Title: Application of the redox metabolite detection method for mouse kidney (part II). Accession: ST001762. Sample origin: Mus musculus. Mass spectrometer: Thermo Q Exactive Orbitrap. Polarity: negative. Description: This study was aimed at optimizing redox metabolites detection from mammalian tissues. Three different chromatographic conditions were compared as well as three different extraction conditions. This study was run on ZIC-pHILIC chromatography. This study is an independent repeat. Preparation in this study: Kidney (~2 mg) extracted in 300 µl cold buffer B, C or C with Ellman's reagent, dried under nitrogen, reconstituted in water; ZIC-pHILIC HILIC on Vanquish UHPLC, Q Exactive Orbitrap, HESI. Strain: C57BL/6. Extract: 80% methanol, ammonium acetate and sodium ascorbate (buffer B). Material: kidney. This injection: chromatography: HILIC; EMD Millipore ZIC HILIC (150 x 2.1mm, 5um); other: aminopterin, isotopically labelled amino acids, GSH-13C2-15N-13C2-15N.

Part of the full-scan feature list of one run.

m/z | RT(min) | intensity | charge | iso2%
139.001 | 10.06 | 9.6e4 | - | -
226.964 | 10.06 | 9.3e4 | - | -
123.009 | 10.06 | 7.9e4 | - | -
138.980 | 10.06 | 6.8e4 | - | -
341.005 | 10.07 | 5.7e5 | - | -
99.009 | 10.09 | 5.9e5 | - | -
90.971 | 10.09 | 5.6e5 | - | -
245.971 | 10.09 | 2.9e5 | - | -
515.056 | 10.09 | 2.7e5 | 1 | -
117.015 | 10.09 | 2.7e5 | - | -
251.004 | 10.09 | 2.2e5 | - | -
280.023 | 10.09 | 1.9e5 | - | -
236.078 | 10.09 | 1.5e5 | - | -
446.119 | 10.09 | 1.3e5 | 1 | -
597.075 | 10.09 | 1.2e5 | 1 | -
243.099 | 10.09 | 1.1e5 | - | -
622.109 | 10.09 | 1.1e5 | 1 | -
375.082 | 10.09 | 9.8e4 | - | -
364.052 | 10.09 | 9.6e4 | 1 | -
412.970 | 10.09 | 9.1e4 | - | -
647.067 | 10.09 | 8.8e4 | 1 | -
275.042 | 10.09 | 8.2e4 | - | -
533.066 | 10.09 | 7.8e4 | 1 | -
295.020 | 10.09 | 7.4e4 | - | -
650.040 | 10.09 | 7.3e4 | - | -
555.010 | 10.09 | 6.9e4 | - | -
247.049 | 10.11 | 4.3e5 | - | -
328.981 | 10.11 | 1.0e5 | - | -
400.972 | 10.11 | 7.6e4 | - | -
91.022 | 10.13 | 6.5e5 | - | -
210.029 | 10.13 | 4.4e5 | - | -
230.022 | 10.13 | 2.6e5 | - | -
268.086 | 10.13 | 2.5e5 | - | -
218.103 | 10.13 | 2.5e5 | - | -
268.916 | 10.13 | 2.0e5 | - | -
345.011 | 10.13 | 1.9e5 | 1 | -
353.076 | 10.13 | 1.5e5 | - | -
401.006 | 10.13 | 1.4e5 | - | -
286.141 | 10.13 | 1.0e5 | - | -
629.063 | 10.13 | 9.2e4 | - | -
505.071 | 10.13 | 8.9e4 | - | -
143.046 | 10.13 | 8.5e4 | - | -
256.094 | 10.13 | 8.2e4 | - | -
322.045 | 10.13 | 6.8e4 | - | -
317.028 | 10.15 | 2.0e5 | - | -
443.036 | 10.15 | 1.3e5 | 1 | -
320.053 | 10.15 | 8.3e4 | - | -
493.027 | 10.16 | 3.9e5 | 1 | -
185.057 | 10.16 | 3.3e5 | - | -
468.068 | 10.16 | 2.8e5 | 1 | -
379.029 | 10.16 | 2.2e5 | 1 | -
358.037 | 10.16 | 1.9e5 | - | -
483.043 | 10.16 | 1.5e5 | - | -
201.017 | 10.16 | 1.4e5 | - | -
490.096 | 10.16 | 9.8e4 | - | -
341.109 | 10.16 | 9.1e4 | - | -
296.087 | 10.16 | 8.0e4 | - | -
383.048 | 10.16 | 7.7e4 | - | -
416.027 | 10.16 | 7.5e4 | - | -
628.059 | 10.18 | 3.9e5 | - | -
310.072 | 10.18 | 1.2e5 | - | -
231.051 | 10.18 | 1.1e5 | - | -
391.022 | 10.18 | 7.3e4 | - | -
136.991 | 10.20 | 4.9e5 | - | -
150.020 | 10.20 | 4.7e5 | - | -
271.105 | 10.20 | 4.2e5 | - | -
338.989 | 10.20 | 4.1e5 | 1 | -
613.143 | 10.20 | 3.1e5 | 1 | -
246.968 | 10.20 | 2.9e5 | - | -
85.030 | 10.20 | 2.2e5 | - | -
192.023 | 10.20 | 1.5e5 | - | -
509.082 | 10.20 | 1.3e5 | 1 | -
270.146 | 10.20 | 1.1e5 | - | -
444.103 | 10.20 | 1.1e5 | - | -
116.035 | 10.20 | 9.6e4 | - | -
373.066 | 10.20 | 9.1e4 | - | -
313.004 | 10.20 | 8.7e4 | - | -
294.994 | 10.20 | 8.3e4 | - | -
571.084 | 10.20 | 7.5e4 | 1 | -
335.026 | 10.20 | 7.2e4 | - | -
228.958 | 10.20 | 6.9e4 | - | -
258.038 | 10.24 | 4.8e5 | - | -
318.096 | 10.24 | 4.6e5 | - | -
351.098 | 10.24 | 4.2e5 | 1 | -
209.030 | 10.24 | 3.5e5 | - | -
324.946 | 10.24 | 1.8e5 | - | -
111.009 | 10.24 | 1.8e5 | - | -
426.162 | 10.24 | 1.6e5 | - | -
174.052 | 10.24 | 1.1e5 | - | -
320.110 | 10.24 | 9.3e4 | - | -
503.162 | 10.24 | 9.1e4 | 1 | -
198.954 | 10.24 | 9.0e4 | - | -
147.049 | 10.24 | 8.3e4 | - | -
193.072 | 10.24 | 7.4e4 | - | -
436.158 | 10.26 | 8.3e4 | 1 | -
105.019 | 10.27 | 4.6e5 | - | -
243.028 | 10.27 | 4.3e5 | 1 | -
145.014 | 10.27 | 3.4e5 | - | -
280.104 | 10.27 | 3.1e5 | 1 | -
171.041 | 10.27 | 3.0e5 | - | -
